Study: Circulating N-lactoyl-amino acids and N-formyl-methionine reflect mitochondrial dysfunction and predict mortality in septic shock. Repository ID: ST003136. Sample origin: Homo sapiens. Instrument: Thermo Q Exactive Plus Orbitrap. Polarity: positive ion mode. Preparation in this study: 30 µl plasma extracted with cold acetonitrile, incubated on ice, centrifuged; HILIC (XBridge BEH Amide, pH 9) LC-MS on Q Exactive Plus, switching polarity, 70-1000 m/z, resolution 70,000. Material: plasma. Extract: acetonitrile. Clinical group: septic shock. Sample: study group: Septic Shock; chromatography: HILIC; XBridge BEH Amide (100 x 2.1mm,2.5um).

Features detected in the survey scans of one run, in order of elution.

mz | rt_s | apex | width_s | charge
591.314 | 309 | 1.4e5 | 8 | -
184.072 | 309 | 1.3e5 | 6 | -
99.044 | 309 | 1.2e5 | 14 | -
247.060 | 309 | 1.2e5 | 12 | -
202.956 | 309 | 1.1e5 | 12 | -
97.076 | 309 | 1.0e5 | 16 | -
415.132 | 309 | 9.4e4 | 8 | -
377.145 | 309 | 8.8e4 | 6 | -
161.092 | 310 | 1.1e6 | 5 | -
136.076 | 310 | 8.6e5 | 12 | -
197.053 | 310 | 7.0e5 | 10 | -
123.055 | 310 | 6.0e5 | 6 | -
317.056 | 310 | 5.9e5 | 13 | -
150.058 | 310 | 5.6e5 | 10 | -
163.060 | 310 | 5.5e5 | 8 | -
396.150 | 310 | 4.9e5 | 8 | -
365.105 | 310 | 4.4e5 | 6 | -
130.050 | 310 | 4.3e5 | 19 | -
175.071 | 310 | 4.0e5 | 6 | -
454.601 | 310 | 3.8e5 | 6 | -
209.065 | 310 | 3.4e5 | 10 | -
133.059 | 310 | 3.4e5 | 6 | -
271.075 | 310 | 3.4e5 | 12 | -
102.045 | 310 | 3.4e5 | 8 | -
120.081 | 310 | 3.2e5 | 19 | -
371.125 | 310 | 3.1e5 | 6 | -
249.067 | 310 | 3.0e5 | 5 | -
158.045 | 310 | 3.0e5 | 5 | -
169.080 | 310 | 2.6e5 | 6 | -
429.173 | 310 | 2.3e5 | 6 | -
177.033 | 310 | 2.2e5 | 3 | -
271.578 | 310 | 2.0e5 | 6 | -
334.093 | 310 | 1.9e5 | 7 | -
184.133 | 310 | 1.8e5 | 6 | -
133.032 | 310 | 1.8e5 | 9 | -
337.142 | 310 | 1.4e5 | 15 | -
185.103 | 310 | 1.3e5 | 8 | -
392.166 | 310 | 1.3e5 | 7 | -
209.086 | 310 | 1.2e5 | 9 | -
103.050 | 310 | 9.2e4 | 16 | -
408.179 | 310 | 8.7e4 | 10 | -
99.067 | 310 | 8.6e4 | 16 | -
159.113 | 310 | 6.0e4 | 14 | -
120.056 | 310 | 5.3e4 | 13 | -
145.050 | 311 | 1.0e6 | 8 | -
162.076 | 311 | 9.1e5 | 18 | -
89.042 | 311 | 7.0e5 | 8 | -
517.063 | 311 | 6.6e5 | 5 | 1
151.070 | 311 | 5.4e5 | 8 | -
97.028 | 311 | 5.3e5 | 8 | -
127.039 | 311 | 4.7e5 | 9 | -
114.055 | 311 | 4.2e5 | 16 | -
168.096 | 311 | 4.1e5 | 9 | -
203.114 | 311 | 2.3e5 | 8 | -
109.029 | 311 | 2.1e5 | 8 | -
339.038 | 311 | 2.0e5 | 9 | -
144.982 | 311 | 1.5e5 | 19 | -
203.103 | 311 | 1.5e5 | 13 | -
160.061 | 311 | 1.5e5 | 9 | -
340.113 | 311 | 1.3e5 | 6 | -
438.588 | 311 | 1.3e5 | 8 | -
191.139 | 311 | 1.3e5 | 14 | -
366.170 | 311 | 1.1e5 | 5 | -
126.012 | 311 | 1.1e5 | 7 | -
146.980 | 311 | 9.9e4 | 14 | -
188.071 | 311 | 8.7e4 | 14 | -
118.065 | 311 | 8.6e4 | 9 | -
174.113 | 312 | 8.4e5 | 6 | -
269.074 | 312 | 7.0e5 | 6 | -
254.089 | 312 | 5.4e5 | 6 | -
458.202 | 312 | 4.2e5 | 5 | -
463.157 | 312 | 3.6e5 | 5 | -
330.191 | 312 | 3.0e5 | 5 | -
281.113 | 312 | 2.9e5 | 5 | -
218.139 | 312 | 2.3e5 | 6 | -
85.040 | 312 | 2.3e5 | 125 | -
273.108 | 312 | 2.0e5 | 6 | -
281.164 | 312 | 2.0e5 | 5 | -
291.119 | 312 | 1.9e5 | 9 | -
188.092 | 312 | 1.9e5 | 14 | -
165.064 | 312 | 1.6e5 | 5 | -
205.097 | 312 | 1.6e5 | 15 | -
74.060 | 312 | 1.5e5 | 42 | -
309.106 | 312 | 1.5e5 | 5 | -
272.134 | 312 | 1.5e5 | 3 | -
203.069 | 312 | 1.5e5 | 9 | -
664.331 | 312 | 1.5e5 | 5 | -
150.086 | 312 | 1.1e5 | 13 | -
203.021 | 312 | 9.6e4 | 9 | -
128.107 | 312 | 9.1e4 | 18 | -
519.101 | 312 | 8.5e4 | 7 | -
135.081 | 312 | 7.5e4 | 15 | -
76.039 | 312 | 7.2e4 | 9 | -
100.039 | 312 | 7.0e4 | 12 | -
119.086 | 312 | 6.8e4 | 13 | -
90.091 | 312 | 6.4e4 | 13 | -
277.089 | 313 | 1.3e6 | 5 | -
132.066 | 313 | 1.1e6 | 6 | -
164.092 | 313 | 8.4e5 | 9 | -
519.220 | 313 | 4.1e5 | 5 | -
574.084 | 313 | 3.2e5 | 5 | -
285.116 | 313 | 2.1e5 | 5 | -
390.138 | 313 | 1.7e5 | 14 | -
224.095 | 313 | 1.3e5 | 11 | -
313.101 | 313 | 1.1e5 | 5 | -
180.102 | 313 | 6.7e4 | 11 | -
190.107 | 315 | 3.6e5 | 9 | -
321.082 | 315 | 3.4e5 | 5 | -
228.084 | 315 | 3.0e5 | 5 | -
283.140 | 315 | 3.0e5 | 5 | -
169.060 | 315 | 1.9e5 | 13 | -
189.123 | 315 | 1.5e5 | 7 | -
289.089 | 315 | 1.1e5 | 5 | -
311.085 | 315 | 1.1e5 | 5 | -
375.262 | 315 | 1.0e5 | 8 | -
289.072 | 315 | 1.0e5 | 8 | -
208.089 | 315 | 9.6e4 | 7 | -
209.092 | 315 | 6.5e4 | 7 | -
413.141 | 316 | 1.0e6 | 6 | -
350.154 | 316 | 9.4e5 | 5 | -
457.169 | 316 | 9.1e5 | 4 | -
202.082 | 316 | 6.7e5 | 5 | -
366.116 | 316 | 6.6e5 | 4 | -
372.136 | 316 | 3.5e5 | 6 | -
271.092 | 316 | 2.8e5 | 5 | -
81.045 | 316 | 2.7e5 | 8 | -
240.061 | 316 | 2.6e5 | 5 | -
191.103 | 316 | 2.3e5 | 7 | -
138.055 | 316 | 1.7e5 | 9 | -
208.118 | 316 | 1.7e5 | 6 | -
136.037 | 316 | 1.6e5 | 8 | -
139.050 | 316 | 1.2e5 | 6 | -
112.051 | 316 | 1.2e5 | 6 | -
418.157 | 316 | 9.6e4 | 9 | -
288.087 | 316 | 8.4e4 | 8 | -
136.062 | 316 | 7.8e4 | 11 | -
308.141 | 317 | 9.8e5 | 5 | -
234.079 | 317 | 7.2e5 | 6 | -
205.118 | 317 | 5.7e5 | 7 | -
147.113 | 317 | 3.5e5 | 9 | -
229.088 | 317 | 3.5e5 | 5 | -
249.085 | 317 | 2.9e5 | 8 | -
110.071 | 317 | 2.5e5 | 8 | -
265.105 | 317 | 2.5e5 | 7 | -
258.109 | 317 | 1.4e5 | 5 | -
194.102 | 317 | 1.4e5 | 16 | -
281.100 | 317 | 1.1e5 | 5 | -
192.102 | 317 | 1.1e5 | 8 | -
244.093 | 317 | 1.1e5 | 6 | -
176.092 | 317 | 9.6e4 | 6 | -
97.040 | 317 | 7.3e4 | 11 | -
370.064 | 318 | 9.9e5 | 6 | -
114.066 | 318 | 8.2e5 | 29 | -
191.018 | 318 | 7.1e5 | 6 | -
337.064 | 318 | 5.7e5 | 5 | -
102.055 | 318 | 5.3e5 | 6 | -
156.077 | 318 | 4.9e5 | 16 | -
592.317 | 318 | 4.8e5 | 5 | -
200.014 | 318 | 4.3e5 | 6 | -
334.139 | 318 | 3.8e5 | 6 | -
210.062 | 318 | 3.6e5 | 5 | -
182.092 | 318 | 3.5e5 | 9 | -
227.103 | 318 | 2.9e5 | 5 | -
213.123 | 318 | 1.9e5 | 6 | -
307.026 | 318 | 1.6e5 | 15 | -
202.011 | 318 | 1.6e5 | 6 | -
227.139 | 318 | 1.4e5 | 7 | -
287.070 | 318 | 1.1e5 | 6 | -
236.149 | 318 | 1.0e5 | 5 | -
74.024 | 318 | 7.9e4 | 6 | -
172.097 | 318 | 7.3e4 | 8 | -
139.098 | 318 | 7.0e4 | 6 | -
243.134 | 318 | 6.2e4 | 6 | -
158.118 | 318 | 5.0e4 | 6 | -
388.074 | 319 | 1.2e6 | 6 | -
120.066 | 319 | 1.1e6 | 7 | 1
267.109 | 319 | 1.1e6 | 5 | -
215.139 | 319 | 9.2e5 | 19 | 1
432.064 | 319 | 8.3e5 | 6 | -
88.076 | 319 | 5.3e5 | 15 | -
346.222 | 319 | 4.5e5 | 5 | -
100.076 | 319 | 2.9e5 | 15 | -
267.120 | 319 | 2.6e5 | 8 | -
208.100 | 319 | 2.3e5 | 6 | -
184.057 | 319 | 2.1e5 | 12 | -
226.155 | 319 | 1.2e5 | 6 | -
170.092 | 319 | 1.2e5 | 26 | -
187.144 | 319 | 1.0e5 | 15 | -
252.143 | 319 | 9.5e4 | 5 | -
101.071 | 319 | 9.2e4 | 29 | -
76.076 | 319 | 7.9e4 | 7 | -
230.140 | 319 | 7.0e4 | 7 | -
173.129 | 319 | 7.0e4 | 8 | -
147.085 | 319 | 6.3e4 | 5 | -
98.071 | 319 | 5.8e4 | 7 | -
214.090 | 319 | 5.0e4 | 7 | -
126.066 | 319 | 4.7e4 | 8 | -
548.291 | 320 | 1.2e6 | 5 | -
161.092 | 320 | 1.1e6 | 5 | -
531.182 | 320 | 8.4e5 | 5 | -
